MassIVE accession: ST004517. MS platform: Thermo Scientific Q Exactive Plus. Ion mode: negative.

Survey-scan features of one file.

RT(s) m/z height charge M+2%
859 495.2958 9.5e4 1 11
860 389.2463 1.6e5 1 38
860 606.2409 1.6e5 1 20
860 399.2750 1.0e5 1 -
861 549.2506 3.2e5 1 9
861 595.2559 1.3e5 1 -
861 634.2666 1.2e5 1 -
862 144.9234 9.5e5 - -
862 270.9427 2.2e5 - -
862 377.1424 9.5e4 1 -
862 334.2517 1.9e5 1 28
862 383.2908 1.5e5 1 -
863 344.2804 3.7e5 1 -
863 451.2699 1.2e5 1 -
863 605.2403 1.2e5 - -
864 648.3685 3.1e5 1 8
864 410.2733 2.4e5 1 -
864 351.2028 5.6e5 1 9
864 382.2961 1.2e5 - -
864 305.1973 1.0e5 - -
864 390.2137 9.7e4 - -
865 547.3486 1.2e5 1 -
865 401.2332 1.1e5 - -
865 355.2278 9.8e4 - -
865 356.2442 6.8e5 1 -
865 339.2151 5.6e5 1 -
865 378.2260 3.6e5 1 -
865 344.2441 1.3e5 1 -
867 106.0410 8.0e5 - -
867 471.3478 1.4e5 1 -
867 505.2231 9.2e5 1 6
867 582.5100 3.2e5 1 11
867 389.2464 3.1e5 1 31
868 589.3029 2.8e5 1 -
868 353.2309 1.8e5 1 -
868 407.2439 1.6e5 1 -
868 441.3008 1.3e5 1 -
868 621.5208 2.5e5 1 11
868 486.3071 1.0e5 1 -
870 83.0251 9.8e4 - -
